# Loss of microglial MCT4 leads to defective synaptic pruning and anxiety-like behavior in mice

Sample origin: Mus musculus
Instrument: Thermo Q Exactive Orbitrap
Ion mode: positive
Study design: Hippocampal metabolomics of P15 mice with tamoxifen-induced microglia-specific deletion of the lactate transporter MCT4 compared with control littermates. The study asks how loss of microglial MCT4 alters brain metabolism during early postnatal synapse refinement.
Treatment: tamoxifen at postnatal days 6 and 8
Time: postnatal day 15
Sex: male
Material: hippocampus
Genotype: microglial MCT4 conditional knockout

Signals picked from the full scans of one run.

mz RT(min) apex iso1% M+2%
94.065 2.13 3.6e3 - -
143.061 2.13 3.3e3 - -
374.319 2.13 2.7e3 - -
174.938 2.13 2.5e3 - -
174.128 2.13 2.0e3 - -
550.629 2.13 1.9e3 - -
394.744 2.13 1.5e3 - -
118.032 2.13 1.3e3 - -
104.107 2.14 3.0e4 - -
223.064 2.14 1.1e4 - -
278.248 2.14 5.6e3 - -
87.174 2.14 2.1e3 - -
341.251 2.14 2.1e3 - -
147.978 2.14 2.0e3 - -
846.542 2.14 1.6e3 - -
183.080 2.14 1.4e3 - -
89.729 2.15 2.2e3 - -
101.073 2.15 1.7e3 - -
227.064 2.16 3.0e4 - -
801.551 2.16 1.5e3 - -
281.248 2.16 7.0e3 - -
132.003 2.16 3.3e3 - -
189.053 2.16 2.8e3 - -
381.330 2.16 2.5e3 - -
272.126 2.16 2.1e3 - -
847.545 2.16 1.4e3 - -
330.228 2.16 1.3e3 - -
113.071 2.17 4.2e4 - -
81.045 2.17 3.4e4 - -
117.066 2.17 7.9e3 - -
299.258 2.17 7.1e3 - -
866.527 2.17 2.0e3 - -
203.022 2.17 1.5e3 - -
103.955 2.18 2.0e4 - -
83.058 2.18 1.5e4 - -
118.123 2.18 5.8e3 - -
84.284 2.18 4.6e3 - -
242.022 2.18 2.3e3 - -
429.772 2.18 1.8e3 - -
304.300 2.18 1.7e3 - -
179.064 2.18 1.5e3 - -
137.988 2.19 1.3e3 - -
297.197 2.20 3.5e3 - -
186.186 2.20 2.2e3 - -
84.067 2.20 1.6e3 - -
281.190 2.21 5.1e3 - -
280.264 2.22 7.3e4 20 -
844.527 2.22 2.2e3 - -
105.043 2.23 5.6e4 - -
84.057 2.23 1.4e4 - -
102.034 2.23 5.3e3 - -
146.981 2.24 3.3e5 5 -
114.066 2.24 5.6e4 - -
79.990 2.24 3.1e4 - -
86.097 2.24 2.9e4 - -
74.071 2.24 2.3e4 - -
267.173 2.24 1.3e4 - -
145.979 2.24 5.4e3 - -
359.241 2.24 4.9e3 - -
343.296 2.24 4.6e3 - -
124.923 2.24 3.3e3 - -
81.988 2.24 3.1e3 - -
354.320 2.24 2.9e3 - -
132.048 2.24 2.6e3 - -
140.082 2.25 6.6e4 - -
81.045 2.25 4.9e4 - -
113.071 2.25 4.8e4 - -
85.040 2.25 1.7e4 - -
179.093 2.25 1.1e4 - -
117.066 2.25 1.1e4 - -
75.055 2.25 7.0e3 - -
118.065 2.25 4.8e3 - -
81.505 2.25 4.7e3 - -
342.337 2.25 2.4e3 - -
206.886 2.25 2.1e3 - -
87.510 2.25 1.7e3 - -
194.118 2.25 1.3e3 - -
230.248 2.25 1.3e3 - -
296.259 2.26 6.3e4 19 -
163.076 2.26 5.0e4 10 -
84.508 2.26 3.9e4 - -
343.155 2.26 2.4e4 - -
365.136 2.26 2.1e4 - -
360.181 2.26 1.4e4 - -
482.325 2.26 1.2e4 26 -
522.356 2.26 1.2e4 - -
200.201 2.26 6.5e3 - -
84.284 2.26 4.3e3 - -
279.232 2.26 4.3e3 - -
85.393 2.26 4.0e3 - -
84.731 2.26 3.9e3 - -
89.841 2.26 3.6e3 - -
78.503 2.26 2.6e3 - -
666.605 2.26 2.4e3 - -
781.593 2.26 2.3e3 - -
87.174 2.26 2.0e3 - -
719.543 2.26 2.0e3 - -
709.549 2.26 1.9e3 - -
295.227 2.26 1.9e3 - -
737.580 2.26 1.7e3 - -
85.505 2.26 1.7e3 - -
111.522 2.27 1.9e3 - -
519.139 2.27 1.8e3 - -
215.980 2.27 1.6e3 - -
94.045 2.27 1.5e3 - -
105.042 2.27 1.9e5 - -
89.507 2.27 1.5e4 - -
84.057 2.27 1.4e4 - -
102.091 2.27 1.4e4 - -
226.217 2.28 1.6e4 - -
412.242 2.28 2.2e3 - -
120.026 2.29 2.1e3 - -
140.082 2.30 5.9e4 - -
81.045 2.30 4.7e4 - -
85.040 2.30 2.2e4 - -
536.166 2.30 1.4e4 50 34
179.093 2.30 1.3e4 - -
95.060 2.30 1.2e4 - -
117.066 2.30 1.0e4 - -
75.055 2.30 7.0e3 - -
84.044 2.30 5.7e3 - -
109.524 2.30 1.8e3 - -
338.342 2.31 1.9e5 25 2
557.095 2.31 3.0e4 52 35
88.112 2.31 4.3e3 - -
81.505 2.31 4.2e3 - -
418.238 2.31 2.1e3 - -
92.732 2.31 1.7e3 - -
144.982 2.33 5.4e5 - -
84.057 2.33 1.5e4 - -
87.062 2.33 5.1e3 - -
760.643 2.33 4.3e3 - -
84.731 2.33 4.0e3 - -
156.042 2.33 3.6e3 - -
189.053 2.33 3.3e3 - -
523.360 2.33 3.1e3 - -
78.503 2.33 2.5e3 - -
105.110 2.33 2.4e3 - -
87.510 2.33 2.1e3 - -
831.572 2.33 2.0e3 - -
233.079 2.33 2.0e3 - -
850.557 2.33 1.9e3 - -
442.353 2.33 1.8e3 - -
89.728 2.33 1.6e3 - -
406.759 2.33 1.6e3 - -
129.959 2.33 1.4e3 - -
102.091 2.33 1.3e4 - -
102.034 2.33 4.8e3 - -
291.253 2.33 3.3e3 - -
308.280 2.33 2.9e3 - -
115.070 2.33 2.5e3 - -
130.050 2.33 1.3e3 - -
372.348 2.34 2.4e3 - -
542.427 2.34 1.6e3 - -
224.989 2.34 1.4e3 - -
283.263 2.35 4.2e3 - -
116.071 2.35 1.7e3 - -
702.543 2.35 1.5e3 - -
105.045 2.35 1.4e3 - -
298.274 2.36 2.2e4 - -
85.393 2.36 2.8e3 - -
299.259 2.36 2.5e3 - -
117.110 2.36 1.6e3 - -
280.264 2.37 1.1e4 - -
366.322 2.37 2.3e3 - -
322.296 2.38 2.0e4 17 -
305.269 2.38 1.6e4 - -
90.065 2.38 9.8e3 - -
102.034 2.38 7.2e3 - -
87.062 2.38 7.0e3 - -
261.243 2.38 5.1e3 - -
327.251 2.38 4.2e3 - -
84.284 2.38 4.2e3 - -
634.452 2.38 3.6e3 - -
85.505 2.38 2.4e3 - -
78.503 2.38 2.4e3 - -
651.443 2.38 2.3e3 - -
111.541 2.38 2.2e3 - -
796.526 2.38 2.1e3 - -
106.040 2.38 2.0e3 - -
728.558 2.38 1.8e3 - -
155.994 2.38 1.8e3 - -
81.729 2.38 1.8e3 - -
510.784 2.38 1.7e3 - -
234.170 2.38 1.6e3 - -
209.013 2.38 1.5e3 - -
111.985 2.38 1.4e3 - -
144.982 2.38 5.3e5 - -
146.981 2.38 2.4e5 - -
104.107 2.38 3.1e4 - -
86.096 2.38 1.6e4 - -
420.764 2.38 3.1e3 - -
728.604 2.38 2.8e3 - -
123.049 2.38 2.0e3 - -
103.075 2.38 1.6e3 - -
179.064 2.38 1.4e3 - -
101.071 2.39 3.3e5 - -
84.064 2.39 1.1e5 - -
74.071 2.39 2.9e4 - -
84.057 2.39 1.6e4 - -
